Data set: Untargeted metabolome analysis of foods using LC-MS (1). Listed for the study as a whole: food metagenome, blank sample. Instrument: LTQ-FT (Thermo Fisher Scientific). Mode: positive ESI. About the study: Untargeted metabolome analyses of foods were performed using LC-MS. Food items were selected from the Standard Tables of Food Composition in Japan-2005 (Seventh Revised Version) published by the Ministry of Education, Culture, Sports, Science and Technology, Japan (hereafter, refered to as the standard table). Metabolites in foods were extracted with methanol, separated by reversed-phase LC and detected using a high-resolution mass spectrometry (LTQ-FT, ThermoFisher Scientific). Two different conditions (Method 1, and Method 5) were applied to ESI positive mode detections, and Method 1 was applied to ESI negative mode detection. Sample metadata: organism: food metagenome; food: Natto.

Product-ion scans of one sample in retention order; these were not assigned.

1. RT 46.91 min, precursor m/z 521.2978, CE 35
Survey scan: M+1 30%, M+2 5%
```
215.124   22
227.148   12
233.136   20
243.166   195
261.162   52
279.228   1000
295.175   101
345.226   68
372.158   18
390.198   634
408.316   27
418.441   21
475.338   87
503.196   403
```

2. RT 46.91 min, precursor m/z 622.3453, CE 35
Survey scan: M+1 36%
```
187.216   53
215.111   137
277.180   62
279.183   57
344.197   382
390.245   113
408.219   230
446.310   43
463.288   140
473.175   150
491.196   1000
576.293   67
586.339   184
604.308   335
```

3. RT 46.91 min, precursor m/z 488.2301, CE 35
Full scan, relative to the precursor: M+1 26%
```
345.272   40
356.282   18
373.127   1000
471.420   11
```

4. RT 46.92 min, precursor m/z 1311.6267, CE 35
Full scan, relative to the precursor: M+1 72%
```
573.168   391
647.300   439
848.523   747
966.362   382
1033.136   376
1059.262   325
1076.791   393
1083.537   348
1168.877   755
1197.440   329
1266.885   382
1291.172   300
1292.943   1000
1293.881   524
```

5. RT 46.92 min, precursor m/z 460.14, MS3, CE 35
```
159.103   81
187.087   59
246.225   110
256.147   24
274.159   1000
331.250   340
343.183   290
346.162   27
356.249   54
373.234   26
415.216   975
431.294   34
432.293   147
442.296   116
```

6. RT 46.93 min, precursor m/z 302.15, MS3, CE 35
```
159.136   18
171.074   11
285.154   1000
```

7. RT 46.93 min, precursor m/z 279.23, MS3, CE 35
```
85.803   10
102.740   16
120.006   1000
132.109   44
233.127   320
261.122   165
262.192   13
```

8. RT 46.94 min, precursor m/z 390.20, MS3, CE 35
```
215.130   43
227.057   33
233.226   29
243.118   1000
261.089   122
277.205   41
345.178   543
372.286   123
373.253   19
```

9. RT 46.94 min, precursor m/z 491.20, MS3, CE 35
```
187.130   260
215.069   562
231.121   105
249.049   25
259.092   75
277.169   465
344.220   117
378.049   52
390.200   27
445.188   58
446.405   57
462.751   47
463.362   353
473.208   1000
```

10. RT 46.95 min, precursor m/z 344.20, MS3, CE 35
```
169.094   28
179.291   17
187.084   334
197.119   65
215.107   1000
231.170   43
259.147   19
262.345   19
283.139   12
300.165   52
308.032   11
316.182   97
319.583   11
326.139   300
```

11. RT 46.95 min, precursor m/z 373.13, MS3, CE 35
```
159.033   65
214.138   205
242.017   10
328.228   31
345.195   683
356.246   1000
```

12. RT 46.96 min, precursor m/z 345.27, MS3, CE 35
```
202.051   61
214.176   1000
228.035   48
269.157   25
283.113   23
311.287   11
328.222   123
```

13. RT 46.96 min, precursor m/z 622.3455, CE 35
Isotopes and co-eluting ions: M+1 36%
```
187.176   49
215.100   141
277.158   66
279.216   46
344.174   355
390.112   123
408.153   234
463.261   200
473.290   142
491.182   1000
576.475   54
585.818   34
586.418   172
604.280   338
```

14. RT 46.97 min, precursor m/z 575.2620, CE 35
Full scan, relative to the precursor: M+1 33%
```
274.053   51
285.126   96
302.162   269
343.268   32
415.271   88
442.224   11
460.148   1000
556.509   12
557.294   16
```

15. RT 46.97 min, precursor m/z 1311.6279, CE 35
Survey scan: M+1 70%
```
452.447   427
707.509   354
922.083   455
1035.572   355
1056.866   425
1066.790   340
1145.140   347
1162.394   494
1186.423   978
1219.157   1000
1223.909   568
1244.268   800
1262.328   873
1294.038   426
```

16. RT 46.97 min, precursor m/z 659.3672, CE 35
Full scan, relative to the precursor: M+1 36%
```
211.057   32
324.146   49
342.296   60
360.199   174
381.165   63
399.211   63
445.247   193
473.213   676
510.270   400
528.395   537
553.381   33
615.455   37
623.477   111
641.365   1000
```

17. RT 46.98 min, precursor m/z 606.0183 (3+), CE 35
```
245.164   19
475.190   17
489.195   16
524.818   146
552.902   17
562.422   995
563.421   54
566.382   15
587.312   78
588.445   61
737.093   170
786.667   1000
829.285   16
843.170   676
```

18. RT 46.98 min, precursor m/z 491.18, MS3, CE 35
```
185.994   31
187.149   215
215.092   610
231.131   111
243.046   65
258.917   72
277.190   481
326.141   65
344.191   245
378.202   50
445.407   43
446.224   48
463.200   387
473.294   1000
```

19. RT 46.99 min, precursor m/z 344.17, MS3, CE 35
```
187.088   286
196.851   86
215.031   1000
231.231   34
270.342   18
300.210   59
308.460   12
316.010   49
326.088   240
```

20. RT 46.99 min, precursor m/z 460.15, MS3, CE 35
```
159.123   92
169.024   17
187.024   47
246.168   86
256.152   17
274.073   1000
331.167   390
343.178   331
346.130   17
356.196   52
415.220   894
430.306   18
432.116   177
442.353   98
```

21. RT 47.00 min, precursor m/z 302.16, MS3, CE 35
```
285.158   1000
```

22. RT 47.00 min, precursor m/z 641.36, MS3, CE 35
```
211.136   54
295.979   15
300.216   31
324.105   224
381.372   165
413.313   13
431.142   54
482.306   76
492.385   31
510.289   1000
528.288   50
595.188   16
605.305   13
623.319   351
```

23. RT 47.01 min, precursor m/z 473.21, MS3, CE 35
```
213.167   14
232.927   27
261.379   23
315.391   11
326.093   28
342.385   22
360.184   1000
374.281   66
388.316   10
428.206   56
445.273   796
```

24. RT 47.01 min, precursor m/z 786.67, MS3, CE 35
```
567.792   32
601.577   36
623.853   85
629.185   21
671.487   49
673.562   289
680.604   118
707.613   52
715.955   30
722.948   23
730.055   1000
737.083   168
742.520   19
772.664   43
```

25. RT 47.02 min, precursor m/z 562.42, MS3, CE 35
```
449.540   41
487.021   13
491.939   81
524.751   1000
526.525   53
527.465   25
528.366   36
531.077   15
553.279   33
```

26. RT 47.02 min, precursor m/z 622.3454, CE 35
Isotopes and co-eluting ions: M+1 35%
```
187.137   46
215.081   170
277.127   75
344.239   369
390.214   101
408.308   238
439.373   45
440.373   63
463.281   172
473.214   140
491.207   1000
576.398   47
586.300   185
604.326   301
```

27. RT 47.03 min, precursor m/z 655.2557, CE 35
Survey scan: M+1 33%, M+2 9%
```
318.067   64
335.162   139
341.155   70
352.326   124
359.080   394
397.287   63
414.284   280
444.200   321
462.305   523
472.198   236
473.137   83
490.205   1000
524.216   140
637.306   151
```

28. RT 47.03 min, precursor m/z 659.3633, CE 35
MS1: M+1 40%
```
324.140   79
342.198   72
360.088   90
381.324   67
399.357   53
431.290   31
445.376   98
473.260   338
510.338   447
527.345   36
528.376   520
553.374   31
623.454   113
641.352   1000
```

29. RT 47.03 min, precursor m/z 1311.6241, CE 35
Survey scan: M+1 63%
```
629.489   739
1021.580   578
1048.366   732
1050.682   495
1098.841   823
1110.979   472
1161.478   632
1172.410   460
1179.581   699
1218.267   429
1235.723   953
1238.110   697
1279.894   1000
1293.313   717
```

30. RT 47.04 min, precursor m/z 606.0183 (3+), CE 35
```
245.178   17
394.035   26
441.351   23
474.212   19
475.178   14
524.608   118
525.309   16
562.347   836
587.359   295
588.443   103
680.471   24
736.925   115
786.485   1000
843.001   648
```

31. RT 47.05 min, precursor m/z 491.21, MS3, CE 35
```
187.040   350
215.110   516
231.144   106
243.134   72
249.156   52
259.025   38
277.179   489
344.186   111
377.957   49
444.947   37
446.318   76
455.124   55
463.295   377
473.258   1000
```

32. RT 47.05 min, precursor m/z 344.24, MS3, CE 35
```
169.212   14
187.207   272
196.927   49
198.901   12
215.089   1000
231.137   55
233.390   16
280.180   34
298.183   14
299.237   13
300.049   41
308.196   43
316.250   57
326.165   208
```

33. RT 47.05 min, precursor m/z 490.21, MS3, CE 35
```
244.107   121
290.165   293
317.158   115
318.129   521
341.177   100
359.121   890
414.223   698
415.267   100
442.243   135
444.297   272
446.331   267
462.187   964
472.320   732
473.293   1000
```

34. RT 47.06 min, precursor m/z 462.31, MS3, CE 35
```
180.114   68
245.167   73
257.155   355
273.181   74
304.045   88
313.258   109
327.146   62
331.118   1000
359.146   348
371.145   88
388.262   415
414.349   119
444.223   518
445.263   604
```

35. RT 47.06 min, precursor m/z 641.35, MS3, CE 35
```
210.993   81
312.078   14
324.177   190
381.282   156
413.534   14
431.343   22
439.913   15
482.304   75
492.275   20
510.313   1000
528.448   30
595.319   34
597.250   55
623.408   385
```

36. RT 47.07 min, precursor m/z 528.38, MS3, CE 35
```
183.146   47
210.965   99
228.940   42
298.432   32
324.179   189
342.246   194
381.236   103
399.201   70
435.197   30
464.242   39
482.325   41
492.252   89
500.300   160
510.227   1000
```

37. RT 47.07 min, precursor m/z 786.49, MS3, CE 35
```
616.867   26
623.973   55
671.372   29
673.414   224
680.465   135
715.503   48
717.447   25
721.015   24
723.147   29
729.907   1000
736.895   184
738.038   28
744.330   40
772.441   90
```

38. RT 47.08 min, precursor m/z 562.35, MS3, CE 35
```
413.402   15
491.755   11
497.128   11
518.651   27
524.625   1000
525.528   37
526.516   76
528.526   24
529.727   23
535.919   32
```

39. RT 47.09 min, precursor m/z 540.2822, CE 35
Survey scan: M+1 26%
```
228.078   210
313.191   688
330.177   61
347.046   27
357.392   38
358.158   31
375.155   1000
408.230   29
427.273   39
477.223   75
494.202   43
505.163   199
522.251   853
523.317   413
```

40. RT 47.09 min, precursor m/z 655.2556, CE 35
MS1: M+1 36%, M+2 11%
```
318.136   77
335.143   84
341.138   79
352.283   146
359.178   389
414.271   279
444.189   277
462.287   425
472.141   232
473.212   84
490.175   1000
506.315   59
524.204   179
637.272   170
```

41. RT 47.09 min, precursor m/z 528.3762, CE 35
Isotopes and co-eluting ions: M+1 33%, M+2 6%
```
185.123   27
213.099   24
239.081   34
245.200   35
284.034   233
302.260   104
344.201   74
352.262   17
369.183   199
397.149   1000
411.267   33
482.357   26
510.333   263
```

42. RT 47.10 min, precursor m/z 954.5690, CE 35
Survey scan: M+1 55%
```
351.245   16
450.381   18
535.493   14
563.381   133
629.386   17
676.558   16
742.475   1000
823.535   18
```

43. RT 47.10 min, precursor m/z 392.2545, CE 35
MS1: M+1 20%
```
227.228   12
233.150   144
261.029   1000
279.159   15
374.150   60
```

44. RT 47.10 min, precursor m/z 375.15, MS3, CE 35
```
120.016   27
211.130   15
228.028   564
244.148   12
262.137   78
288.240   42
311.522   11
312.386   21
330.092   232
346.623   14
347.327   46
357.262   134
358.323   1000
```

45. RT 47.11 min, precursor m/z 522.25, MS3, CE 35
```
189.105   21
295.169   26
312.136   20
340.251   39
357.291   1000
358.166   24
374.873   29
392.282   298
409.209   75
437.310   159
487.196   29
494.375   35
504.581   61
505.317   477
```

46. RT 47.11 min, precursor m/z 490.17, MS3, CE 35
```
244.126   107
290.042   95
317.504   167
318.197   331
359.018   807
397.174   62
414.224   639
415.176   139
442.319   131
444.268   309
446.363   286
462.297   610
472.194   761
473.246   1000
```

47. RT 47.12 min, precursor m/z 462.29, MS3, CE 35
```
225.193   82
256.979   303
273.068   99
303.875   72
331.217   1000
359.060   289
369.988   80
370.932   63
375.239   72
388.366   621
414.177   268
427.364   155
444.249   467
445.133   235
```

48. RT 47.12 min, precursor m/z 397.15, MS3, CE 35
```
185.031   26
212.484   13
213.180   10
239.154   43
281.209   19
284.080   925
298.113   62
326.119   50
352.326   35
354.264   14
369.157   1000
```

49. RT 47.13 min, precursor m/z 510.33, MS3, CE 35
```
243.945   13
253.033   21
298.079   13
368.634   19
369.380   57
397.267   1000
411.177   185
425.498   43
439.224   37
465.358   178
467.548   28
482.257   605
483.069   14
492.311   33
```

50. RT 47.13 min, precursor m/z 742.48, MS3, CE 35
```
233.185   73
252.202   49
261.209   107
323.251   459
351.262   1000
392.347   375
448.271   39
583.409   75
611.398   160
629.470   237
645.427   324
655.488   111
696.569   83
724.414   114
```

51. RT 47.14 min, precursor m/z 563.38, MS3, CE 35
```
254.194   37
269.423   34
323.180   242
351.210   453
418.949   29
434.346   124
438.390   47
450.348   788
464.218   89
466.375   101
484.647   32
519.627   28
535.429   1000
545.374   146
```

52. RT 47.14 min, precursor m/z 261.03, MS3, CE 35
```
233.088   1000
```

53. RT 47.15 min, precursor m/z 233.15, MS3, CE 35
```
85.982   182
120.044   1000
188.235   33
```

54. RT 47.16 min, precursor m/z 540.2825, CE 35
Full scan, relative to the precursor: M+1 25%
```
228.049   239
313.202   697
330.173   68
347.125   31
357.195   33
358.151   37
375.249   1000
427.163   25
477.269   84
494.301   37
504.687   28
505.353   143
522.247   717
523.268   406
```

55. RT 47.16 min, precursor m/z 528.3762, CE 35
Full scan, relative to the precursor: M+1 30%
```
185.035   32
213.051   24
239.065   53
245.165   28
284.137   229
302.214   124
344.227   66
369.168   168
397.151   1000
411.147   12
482.435   17
510.356   272
```

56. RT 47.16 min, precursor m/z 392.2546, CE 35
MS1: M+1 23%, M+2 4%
```
227.041   12
233.174   128
261.034   1000
279.105   21
374.106   40
```

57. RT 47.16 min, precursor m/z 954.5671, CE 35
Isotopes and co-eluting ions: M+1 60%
```
351.266   17
450.483   11
535.486   11
563.396   129
629.520   10
676.570   13
742.445   1000
823.471   16
936.585   20
```

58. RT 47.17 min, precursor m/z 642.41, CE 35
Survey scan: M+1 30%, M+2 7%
```
201.092   21
229.084   39
255.170   59
265.303   13
283.097   242
342.211   20
360.245   126
382.236   468
461.224   33
483.201   60
511.278   1000
623.515   15
624.337   291
625.476   13
```

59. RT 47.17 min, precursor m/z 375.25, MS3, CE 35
```
120.054   29
183.128   11
210.163   23
228.132   494
262.113   123
288.313   61
290.216   11
312.309   23
329.490   28
330.299   260
340.184   31
347.038   82
357.221   144
358.314   1000
```

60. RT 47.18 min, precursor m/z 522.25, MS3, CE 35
```
245.277   18
266.080   12
272.045   10
340.000   58
357.230   1000
358.259   26
392.193   369
409.466   32
437.300   230
458.994   11
477.307   22
494.388   55
505.113   490
505.800   21
```
